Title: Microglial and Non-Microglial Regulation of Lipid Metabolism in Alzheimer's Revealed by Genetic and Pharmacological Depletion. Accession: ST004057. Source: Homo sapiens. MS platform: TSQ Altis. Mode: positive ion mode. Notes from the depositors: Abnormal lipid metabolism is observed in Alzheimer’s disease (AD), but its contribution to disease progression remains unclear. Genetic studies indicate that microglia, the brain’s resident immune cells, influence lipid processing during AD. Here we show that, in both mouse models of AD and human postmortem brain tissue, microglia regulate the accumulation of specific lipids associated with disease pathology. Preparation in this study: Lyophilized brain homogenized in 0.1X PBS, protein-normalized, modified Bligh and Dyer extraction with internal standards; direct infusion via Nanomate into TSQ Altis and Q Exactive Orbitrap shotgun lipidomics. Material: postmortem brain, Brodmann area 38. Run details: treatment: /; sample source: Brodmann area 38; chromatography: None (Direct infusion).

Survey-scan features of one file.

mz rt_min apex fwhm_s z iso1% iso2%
485.3 0.41 1.5e6 4 - - -
548.4 0.41 1.5e6 3 - - -
549.3 0.41 1.4e6 3 - - -
378.3 0.41 1.1e6 4 - - -
411.2 0.41 8.8e5 3 - - -
486.1 0.41 8.6e5 2 - - -
550.4 0.41 8.6e5 3 1 58 -
328.1 0.41 7.7e5 3 - - -
264.0 0.41 7.4e5 3 - - -
575.3 0.41 7.2e5 4 - - -
432.2 0.41 6.7e5 3 1 44 -
313.2 0.41 6.7e5 3 - - -
290.2 0.41 6.6e5 3 - - -
585.4 0.41 6.5e5 3 - - -
291.1 0.41 6.1e5 3 - - -
412.1 0.41 5.5e5 3 - - -
448.2 0.41 2.8e5 3 - - -
431.3 0.41 2.4e5 4 - - -
493.3 0.41 2.0e5 3 - - -
514.8 0.41 8.7e4 6 - - -
261.0 0.43 1.3e7 5 - - -
367.2 0.43 2.7e6 3 1 38 -
434.2 0.43 2.1e6 4 1 24 -
329.1 0.43 1.8e6 3 - - -
546.4 0.43 1.6e6 3 - - -
260.1 0.43 1.1e6 6 - - -
289.1 0.43 9.4e5 3 - - -
473.3 0.43 8.6e5 3 - - -
399.3 0.43 8.1e5 6 - - -
508.2 0.43 7.8e5 3 - - -
330.1 0.43 7.4e5 3 - - -
588.2 0.43 7.4e5 6 - - -
470.3 0.43 6.1e5 6 1 47 -
332.2 0.43 5.3e5 3 - - -
331.1 0.43 4.4e5 3 - - -
454.3 0.43 3.4e5 3 - - -
403.2 0.43 2.2e5 3 - - -
278.2 0.43 1.6e5 3 - - -
538.7 0.43 1.1e5 7 - - -
374.0 0.43 3.7e4 6 - - -
